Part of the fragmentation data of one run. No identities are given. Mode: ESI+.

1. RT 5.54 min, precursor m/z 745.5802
main peaks: [184.0709 745.5726]
other peaks: [125.0008 195.0013 308.2956 308.3091 311.2563 339.2921 340.2954 518.4758 520.4930 562.5104 573.4813 602.5125 604.5347 630.5573 647.4937 685.4162 686.4738 700.5574 727.5453 728.5964]

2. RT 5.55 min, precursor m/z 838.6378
main peaks: [578.5219 653.5427 697.5121 780.5485 838.6281]
other peaks: [184.0741 561.5217 577.5210 602.5040 602.5236 651.5349 652.5326 695.5021 696.5021 758.6047 779.5127 779.5469 779.5884 780.6014 821.5112]

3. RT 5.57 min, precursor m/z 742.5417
main peaks: [599.4998 683.4752 742.5473]
other peaks: [184.0739 285.2434 287.2332 309.2416 311.2543 313.2756 341.3096 352.3611 545.4560 553.5170 558.4940 559.4919 563.4690 601.5154 627.5344 682.4679 682.4995 683.4019 725.5086]

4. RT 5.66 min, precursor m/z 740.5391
main peaks: [551.5020 599.4952 625.5104 740.5324]
other peaks: [88.1142 184.0732 313.2718 339.2860 350.3476 597.4897 598.4739 598.4951 681.4626 722.5685 723.4834 723.5231 723.5426]

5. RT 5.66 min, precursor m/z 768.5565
main peaks: [579.5195 625.5182 768.5498]
other peaks: [184.0755 311.2562 577.5172 578.5220 627.5347 709.4108 751.5316]

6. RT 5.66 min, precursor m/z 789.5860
main peaks: [603.5343 604.5378 731.5392]
other peaks: [184.0732]

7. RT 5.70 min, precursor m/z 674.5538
main peaks: [494.4916 512.5000 674.5500]
other peaks: [266.2790 284.2883 302.3065 476.4819 489.2649 559.4999 576.5048 639.5342 657.4537 657.4689]

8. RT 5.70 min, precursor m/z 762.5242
main peaks: [577.5171 621.4864 762.5203]

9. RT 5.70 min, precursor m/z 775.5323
main peaks: [184.0737 313.2758 339.2869 577.5115 578.5195 590.5249 595.5788 595.6033 603.5399 613.5991 634.4856 649.5109 757.5500 757.5829 775.5232]
other peaks: [340.2979 559.5013 577.5844 589.5190 596.5259 621.4805 660.5897]

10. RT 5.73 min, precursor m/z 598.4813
main peaks: [122.0283 342.2445 360.2583 598.4812]
other peaks: [76.0228 123.1187 239.2405 314.2497 314.2720 342.2766 378.3212 444.3852 500.4468 534.4431 547.4359 547.4674 563.4498 563.5280 581.4551 581.5319 581.5590]

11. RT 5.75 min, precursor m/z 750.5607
main peaks: [184.0733 692.5184 750.5551]
other peaks: [443.2508 578.5148 578.5389 609.4858 624.5112 692.4667]

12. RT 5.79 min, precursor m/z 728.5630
main peaks: [184.0717 308.2943 602.5218]
other peaks: [306.2788 310.3145 339.2887 390.2827 601.5211]

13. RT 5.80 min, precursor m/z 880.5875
main peaks: [184.0725 603.5333 880.5823]
other peaks: [695.4969 863.5617]

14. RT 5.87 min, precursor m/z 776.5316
main peaks: [184.0739 591.5336 718.5365]
other peaks: [577.5151 603.5353 604.5333 635.5038]

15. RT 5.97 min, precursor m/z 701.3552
main peaks: [264.2681 265.2721 503.5015 521.5114 683.5631]
other peaks: [184.0732 520.5072 539.5208 603.5306 682.5613]

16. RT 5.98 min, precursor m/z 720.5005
main peaks: [184.0730 577.5181 605.5472]
other peaks: [185.0768 385.2740 579.5303 703.5264]

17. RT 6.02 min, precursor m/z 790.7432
main peaks: [184.0741 369.3521 404.3895 603.5332 604.5355 605.5424 649.5187 732.5504]

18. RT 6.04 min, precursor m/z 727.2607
main peaks: [262.2546 339.2929 388.2623 389.2627 529.5200 544.5150 546.5208 547.5283 585.4888 586.4922 668.4845 709.5797 725.5426]
other peaks: [184.0769 263.2610 264.2726 337.2746 340.2961 565.5272 668.5067 708.5860 725.2268]

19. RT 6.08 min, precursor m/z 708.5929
main peaks: [184.0739 185.0770 186.0784]
other peaks: [125.0005 706.2832]

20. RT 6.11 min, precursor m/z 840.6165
main peaks: [563.5336 581.5505 655.5634 699.5311 760.6291 782.5662]
other peaks: [184.0735 313.2754 339.2898 654.5524]

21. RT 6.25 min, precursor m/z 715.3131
main peaks: [184.0722 264.2696 265.2697 517.4997 534.5073 535.5302 574.4932 600.4751 600.5082 697.5544 697.5835]
other peaks: [123.1189 155.0096 250.2540 279.2830 313.2824 534.5359 553.5370]

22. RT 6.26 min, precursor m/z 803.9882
main peaks: [184.0719 575.5079 587.5288 605.5388 605.5655 606.5504 618.5518 621.4623 621.5056 650.5082 745.4711 758.5652 758.5889 782.5654 783.5818 784.5486 784.5869 785.6057 786.5473]
other peaks: [520.2921 604.6152 605.6047]

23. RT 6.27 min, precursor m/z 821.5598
main peaks: [120.0211 184.0720 386.2789 538.2653 587.5380 733.5504 734.5558 762.4525 804.5259]
other peaks: [185.0768 198.0859 338.2736 385.2714 419.2417 540.2855 624.5149 631.5702 634.5869 636.5234 706.5555 720.5331 763.5996]

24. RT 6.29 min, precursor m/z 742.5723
main peaks: [184.0738 601.5151 627.5329 725.5067]
other peaks: [287.2374 341.3052 421.2726 599.5010 600.5029]

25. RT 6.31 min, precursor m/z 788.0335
main peaks: [603.5320]
other peaks: [184.0734]

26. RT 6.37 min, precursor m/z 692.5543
main peaks: [184.0732 577.5181 692.5536]
other peaks: [675.4913]

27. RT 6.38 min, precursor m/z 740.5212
main peaks: [313.2742 599.5010 740.5200]

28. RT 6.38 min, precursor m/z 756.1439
main peaks: [184.0721 262.2506 546.5215 558.5138 572.4767 575.4941 576.5277 576.5413 615.5240 732.5584 734.5503 738.5529 738.5954]
other peaks: [262.2704 338.3429 339.2999 601.5151 731.5612 738.6483 753.5843 754.5397 754.5629]

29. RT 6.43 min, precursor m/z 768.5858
main peaks: [625.5189 626.5212 627.5236]
other peaks: [184.0735 339.2887 340.2941]

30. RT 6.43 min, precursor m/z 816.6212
main peaks: [184.0736 631.5635 675.5313 758.5660]

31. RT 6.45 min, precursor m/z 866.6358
main peaks: [681.5781 725.5456 808.5804]
other peaks: [184.0724]

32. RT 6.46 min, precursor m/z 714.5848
main peaks: [264.2671 534.5226 599.4978 696.5728]
other peaks: [250.2536 282.2774 327.2843 504.5135 516.5148 552.5289 573.5022 655.4627]

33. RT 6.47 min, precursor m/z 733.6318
main peaks: [184.0733 185.0763]
other peaks: [125.0002 186.0778 731.2291]

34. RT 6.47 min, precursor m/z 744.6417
main peaks: [264.2685 534.5236 546.5234 564.5335 601.5178 602.5218 603.5237 726.5847]
other peaks: [252.2688 282.2793 300.2897 548.5387 582.5433]

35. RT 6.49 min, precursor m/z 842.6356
main peaks: [184.0731 657.5797 784.5820]
other peaks: [701.5490]

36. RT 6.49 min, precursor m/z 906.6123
main peaks: [603.5331 628.5980 646.6113 808.6636 826.6740 888.6025 906.6079]
other peaks: [264.2676 616.6014 630.6154 664.6252 822.5610 870.5798]

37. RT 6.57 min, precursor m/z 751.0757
main peaks: [361.2753 362.2777 363.2896 364.2582 365.2642 366.2676 385.2744 386.2768 387.2806 388.2873 390.2780 609.5211 610.5263 733.5425 751.0793]
other peaks: [184.0720 279.2667 367.2713 509.2859 511.2931 607.5153 608.4904]

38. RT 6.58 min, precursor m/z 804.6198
main peaks: [184.0729 605.5468 619.5642 746.5675]
other peaks: [663.5282 786.6286]

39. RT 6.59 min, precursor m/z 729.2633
main peaks: [264.2679 265.2730 548.5395 549.5425 710.5931 711.5957]
other peaks: [530.5273 531.5318 567.5551]

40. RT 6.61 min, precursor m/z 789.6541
main peaks: [184.0735 604.5369 731.6050 772.6086]
other peaks: [185.0770 589.5549 603.5350 754.6053]

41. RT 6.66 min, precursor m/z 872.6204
main peaks: [184.0733 792.6672 812.4854 872.6275]
other peaks: [264.2678 612.6058 630.6237 687.6067 785.5881]

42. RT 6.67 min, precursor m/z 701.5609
main peaks: [311.2583 312.2615 313.2737 314.2761 340.2929 390.2768 391.2799 560.5101]
other peaks: [292.2996 293.3017 337.2733 338.2755 339.2879 362.2457 363.2480 388.2610 389.2631 434.2681 435.2701 559.5065 683.5183]

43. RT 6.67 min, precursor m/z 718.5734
main peaks: [184.0733 577.5179 718.5662]

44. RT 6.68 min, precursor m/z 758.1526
main peaks: [184.0732]
other peaks: [185.0774]

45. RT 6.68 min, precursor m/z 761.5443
main peaks: [125.0003 184.0729 185.0751 759.1582]
other peaks: [86.0981 184.8576 184.9618 496.3372 497.3419]

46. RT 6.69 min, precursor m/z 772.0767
main peaks: [184.0737 262.2526 263.2572 313.2720 337.2739 573.5420 574.5391 575.5025 591.5490 592.5503 593.5128 599.5001 723.4840 753.6032 754.5974 760.5829 761.5887 772.0658]
other peaks: [561.5453 600.5085 724.4975 754.6299]

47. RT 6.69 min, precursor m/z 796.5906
main peaks: [184.0737 778.6183 796.6013]
other peaks: [124.9994 185.0759 264.2703 586.5501 598.5485 600.5781 616.5650 634.5615 655.5347 655.5590 753.4772 782.5704 794.0601]

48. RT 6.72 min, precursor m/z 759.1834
main peaks: [184.0741]
other peaks: [185.0770 727.5482 734.5713 735.5753 740.6172 741.6011 756.5422 757.5447 757.5609]

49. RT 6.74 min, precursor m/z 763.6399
main peaks: [184.0739 185.0768 186.0782]
other peaks: [125.0004 187.0811 761.1498]

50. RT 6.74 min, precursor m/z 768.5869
main peaks: [184.0738 627.5330 760.5818 768.5798]

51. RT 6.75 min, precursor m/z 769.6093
main peaks: [184.0735 628.5355 760.5827 761.5863]
other peaks: [185.0769 627.5328 762.5870]

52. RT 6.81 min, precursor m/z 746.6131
main peaks: [184.0731 577.5173 584.5596 604.5347 605.5414]
other peaks: [566.5508 603.5345]

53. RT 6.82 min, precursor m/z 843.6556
main peaks: [184.0731 658.5823 760.5851 843.6625]

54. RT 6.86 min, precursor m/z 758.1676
main peaks: [184.0730 560.5385 578.5497 740.6023]
other peaks: [185.0756 250.2540 264.2688 548.5395 562.5513 739.6109]

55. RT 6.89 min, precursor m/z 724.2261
main peaks: [203.1779 264.2708 337.2700 339.2835 361.2719 364.2531 386.2469 407.3069 407.3249 484.2787 583.5196 707.5977]
other peaks: [119.0871 278.2902 335.2610]

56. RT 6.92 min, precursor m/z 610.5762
main peaks: [574.5573 592.5632 610.5757]
other peaks: [264.2700 282.2761 328.3260 575.4993]

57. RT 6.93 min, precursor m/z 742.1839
main peaks: [184.0731 264.2697 544.5421 562.5557 601.5240 627.5299 724.6030]
other peaks: [269.2229 278.2816 287.2391 341.3062 580.5585 725.4937 725.5245]

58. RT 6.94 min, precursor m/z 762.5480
main peaks: [184.0734 185.0763 186.0780]
other peaks: [125.0006 385.2743 760.1545]

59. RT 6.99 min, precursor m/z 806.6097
main peaks: [262.2536 608.5760 626.5867 788.6394]
other peaks: [184.0738 644.5949]

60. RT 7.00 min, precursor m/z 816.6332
main peaks: [184.0735 631.5649 758.5765 799.6462]
other peaks: [185.0774 339.2908 601.5748 619.5843 636.5938 637.5822 654.6002 675.5427 675.5814 729.5582 757.5386 773.5167 781.6445 798.6530 799.6837 810.5911]

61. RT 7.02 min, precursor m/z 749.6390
main peaks: [184.0737 313.2743 314.2775 551.5031 552.5067 570.5168]
other peaks: [185.0765 285.2429 286.2459 341.3053 342.3079 569.5143 732.5688]

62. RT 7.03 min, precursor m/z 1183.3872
main peaks: [1120.3549 1120.6924 1173.2594 1183.3853]
other peaks: [289.1505 614.3298 831.0377 887.5692 937.1068 993.6479 1014.5583 1050.1920 1050.6896 1087.3373 1087.6708 1123.7300 1124.2305 1139.3641 1139.6962 1173.7640 1177.7142 1178.0481]

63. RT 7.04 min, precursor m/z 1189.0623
main peaks: [1120.3618 1120.6946 1183.3856 1183.7191 1189.0571]
other peaks: [289.1519 614.3322 887.5761 937.1041 993.6539 1014.5626 1050.1899 1050.6953 1087.3397 1087.6743 1123.7253 1139.3657 1139.7028 1173.2605 1173.7661 1177.7057 1178.0425]

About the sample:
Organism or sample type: Mus musculus
Enos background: +/+
Health: diabetic
Genotype: db/db
Material: sciatic nerve
Dataset: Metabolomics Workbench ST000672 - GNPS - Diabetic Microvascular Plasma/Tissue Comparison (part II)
